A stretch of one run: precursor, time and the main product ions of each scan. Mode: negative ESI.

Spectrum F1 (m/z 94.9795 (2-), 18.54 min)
* 76.969:100
* 94.980:45

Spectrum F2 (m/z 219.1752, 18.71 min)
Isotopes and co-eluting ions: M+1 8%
* 58.934:1
* 74.889:1
* 74.933:1
* 81.875:1
* 133.126:1
* 219.176:100

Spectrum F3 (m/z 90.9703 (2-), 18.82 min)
* 59.013:2
* 59.966:10
* 74.990:100
* 75.961:5
* 90.970:20
* 93.000:74

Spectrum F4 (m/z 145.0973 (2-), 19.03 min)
* 145.098:100

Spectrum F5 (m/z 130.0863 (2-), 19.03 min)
* 74.848:2
* 74.852:2
* 74.881:2
* 75.010:2
* 77.940:2
* 78.311:2
* 81.888:2
* 85.122:2
* 85.599:2
* 96.220:3
* 107.871:2
* 130.087:100
* 133.084:2

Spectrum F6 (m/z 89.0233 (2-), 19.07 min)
* 59.013:1
* 68.892:1
* 68.895:1
* 71.013:3
* 71.841:1
* 71.858:1
* 75.015:2
* 77.942:1
* 78.386:1
* 81.856:1
* 81.990:1
* 86.359:1
* 87.008:1
* 89.023:100
* 107.878:1

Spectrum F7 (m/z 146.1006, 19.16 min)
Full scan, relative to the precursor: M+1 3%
* 68.938:1
* 74.963:1
* 77.946:2
* 101.056:1
* 107.884:2
* 146.101:100

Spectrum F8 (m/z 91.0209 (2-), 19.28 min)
* 59.013:3
* 59.966:11
* 74.990:100
* 75.961:5
* 91.021:18
* 93.000:74

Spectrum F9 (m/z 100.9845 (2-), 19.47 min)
* 52.286:3
* 54.439:3
* 56.995:100
* 58.937:4
* 60.992:42
* 68.844:4
* 68.882:4
* 68.987:5
* 71.803:4
* 74.912:4
* 74.961:5
* 75.004:5
* 75.097:4
* 78.327:4
* 81.925:5
* 82.086:5
* 85.921:4
* 96.226:4
* 107.879:4

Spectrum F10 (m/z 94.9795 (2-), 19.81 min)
* 76.969:100
* 94.980:39

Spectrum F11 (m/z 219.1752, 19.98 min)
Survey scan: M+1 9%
* 69.078:1
* 71.910:1
* 74.884:1
* 74.958:1
* 75.043:1
* 133.065:1
* 219.176:100

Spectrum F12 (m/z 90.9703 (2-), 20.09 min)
* 59.013:2
* 59.966:12
* 74.990:100
* 75.961:5
* 90.970:19
* 93.000:75

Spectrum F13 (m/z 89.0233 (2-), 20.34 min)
* 66.122:1
* 68.984:1
* 71.012:4
* 71.249:1
* 74.347:1
* 74.376:1
* 74.402:1
* 77.665:1
* 77.674:1
* 77.711:1
* 77.716:1
* 77.722:1
* 77.770:1
* 77.943:1
* 81.283:1
* 81.299:1
* 81.351:1
* 85.106:1
* 85.129:1
* 89.023:100
* 107.879:1

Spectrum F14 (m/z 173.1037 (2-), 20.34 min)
* 74.936:1
* 114.055:1
* 131.082:100
* 133.149:1
* 154.946:1
* 155.302:1
* 156.077:6
* 173.104:20

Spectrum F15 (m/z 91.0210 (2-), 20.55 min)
* 59.013:2
* 59.966:11
* 74.990:100
* 75.961:5
* 91.021:17
* 93.000:72

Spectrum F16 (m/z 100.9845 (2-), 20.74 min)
* 56.995:100
* 60.992:54
* 65.266:3
* 68.812:3
* 70.696:3
* 71.773:4
* 71.907:4
* 74.934:3
* 75.020:4
* 75.049:4
* 77.927:4
* 78.278:4
* 78.421:3
* 78.426:3
* 81.953:4
* 86.363:6
* 86.994:3
* 98.787:3
* 107.879:6

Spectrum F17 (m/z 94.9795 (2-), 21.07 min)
* 76.969:100
* 94.980:42

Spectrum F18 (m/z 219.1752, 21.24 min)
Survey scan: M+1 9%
* 65.914:1
* 74.931:1
* 74.954:1
* 75.036:1
* 77.940:1
* 81.923:1
* 89.896:1
* 107.872:1
* 219.176:100

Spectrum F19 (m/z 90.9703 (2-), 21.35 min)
* 59.012:2
* 59.966:9
* 74.990:100
* 75.961:5
* 90.970:18
* 93.000:70

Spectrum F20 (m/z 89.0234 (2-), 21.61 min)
* 50.237:1
* 59.013:1
* 60.614:1
* 61.059:1
* 65.580:1
* 70.700:1
* 71.013:4
* 74.741:1
* 77.949:1
* 80.822:1
* 85.650:1
* 86.368:1
* 87.008:3
* 89.023:100
* 107.886:1

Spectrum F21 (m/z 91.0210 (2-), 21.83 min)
* 59.012:3
* 59.966:12
* 74.990:100
* 75.961:4
* 77.946:1
* 91.021:17
* 93.000:66

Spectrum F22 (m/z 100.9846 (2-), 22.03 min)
* 54.129:4
* 56.995:100
* 58.939:3
* 60.992:41
* 71.783:4
* 74.740:3
* 74.886:3
* 74.914:4
* 75.004:4
* 77.944:4
* 78.128:3
* 78.203:3
* 78.280:3
* 78.292:4
* 78.350:3
* 81.878:3
* 89.771:3
* 96.229:4
* 107.884:4

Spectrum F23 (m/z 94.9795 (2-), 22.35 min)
* 76.969:100
* 94.980:44

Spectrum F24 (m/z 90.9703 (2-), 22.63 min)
* 59.013:2
* 59.966:12
* 74.990:100
* 75.961:5
* 90.970:22
* 93.000:75

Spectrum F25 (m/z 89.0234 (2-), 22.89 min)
* 50.345:1
* 54.126:1
* 58.934:1
* 65.874:1
* 65.939:1
* 66.416:1
* 68.706:1
* 68.714:1
* 71.013:3
* 71.630:1
* 71.649:1
* 71.729:1
* 74.746:1
* 74.786:1
* 74.798:1
* 74.811:1
* 74.901:1
* 77.940:1
* 78.146:1
* 78.223:1
* 81.738:1
* 81.771:1
* 87.007:3
* 89.023:100
* 107.875:1

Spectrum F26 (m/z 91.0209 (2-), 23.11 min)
* 59.013:2
* 59.966:11
* 74.990:100
* 75.961:5
* 91.021:19
* 93.000:75

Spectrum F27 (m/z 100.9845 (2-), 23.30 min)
* 56.995:100
* 60.992:47
* 68.688:4
* 68.692:3
* 68.747:4
* 68.757:3
* 71.635:5
* 71.702:5
* 74.785:5
* 74.912:6
* 74.929:5
* 74.972:3
* 75.000:4
* 78.180:3
* 81.736:4
* 81.882:4
* 96.224:4
* 107.877:5
* 118.706:3

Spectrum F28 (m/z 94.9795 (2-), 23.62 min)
* 58.971:2
* 76.969:100
* 94.980:40

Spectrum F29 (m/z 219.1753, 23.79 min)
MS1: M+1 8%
* 133.042:1
* 213.587:1
* 219.176:100

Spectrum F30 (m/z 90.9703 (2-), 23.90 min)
* 59.013:2
* 59.966:12
* 74.990:100
* 75.961:5
* 90.970:21
* 93.000:76

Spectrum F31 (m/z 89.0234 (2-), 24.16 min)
* 58.938:1
* 59.013:1
* 64.418:1
* 71.013:2
* 75.003:1
* 77.983:1
* 78.288:1
* 81.674:1
* 87.007:1
* 89.023:100
* 96.230:1
* 100.898:1
* 107.883:1

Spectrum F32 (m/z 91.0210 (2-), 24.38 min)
* 59.013:3
* 59.966:11
* 74.990:100
* 75.961:4
* 91.021:19
* 93.000:74

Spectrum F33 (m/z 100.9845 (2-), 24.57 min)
* 51.557:3
* 54.700:3
* 56.995:100
* 58.938:3
* 60.992:51
* 70.701:3
* 74.752:4
* 74.865:4
* 81.586:4
* 83.971:3
* 89.726:4
* 89.815:4
* 96.233:5
* 107.885:5
* 115.566:3

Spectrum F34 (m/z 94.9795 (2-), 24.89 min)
* 58.971:2
* 76.969:100
* 94.980:44

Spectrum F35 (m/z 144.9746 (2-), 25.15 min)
* 56.994:85
* 58.936:80
* 63.588:56
* 66.071:58
* 74.571:56
* 81.607:56
* 81.766:68
* 81.844:57
* 107.884:55
* 132.927:100
* 134.067:47
* 155.040:88
* 155.053:75
* 162.410:60

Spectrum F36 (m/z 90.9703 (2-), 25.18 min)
* 59.013:2
* 59.966:12
* 74.990:100
* 75.961:5
* 90.970:22
* 93.000:71

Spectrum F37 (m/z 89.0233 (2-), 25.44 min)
* 54.103:1
* 59.012:1
* 71.013:4
* 74.726:1
* 77.716:1
* 78.106:1
* 86.366:1
* 87.008:3
* 89.023:100
* 94.044:1

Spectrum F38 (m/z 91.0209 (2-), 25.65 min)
* 59.013:2
* 59.966:11
* 74.990:100
* 75.961:5
* 91.021:16
* 93.000:69

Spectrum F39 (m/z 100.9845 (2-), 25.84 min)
* 56.995:100
* 60.992:56
* 70.701:1
* 71.490:1
* 71.754:1
* 71.809:1
* 74.776:1
* 74.855:1
* 77.867:1
* 77.950:1
* 78.191:1
* 81.912:2
* 85.637:2
* 85.705:1
* 86.372:1
* 94.201:1
* 96.236:1

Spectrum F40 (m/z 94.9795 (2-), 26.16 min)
* 58.971:2
* 76.969:100
* 94.980:41

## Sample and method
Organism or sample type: Homo sapiens
MS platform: Thermo Q Exactive HF hybrid Orbitrap
Material: feces
Clinical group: not peanut allergic (tolerant)
Sample: chromatography: HILIC; SeQuant ZIC-pHILIC (150 x 2.1 mm,5um); allergic infant: Tolerant 8 yrs
Study: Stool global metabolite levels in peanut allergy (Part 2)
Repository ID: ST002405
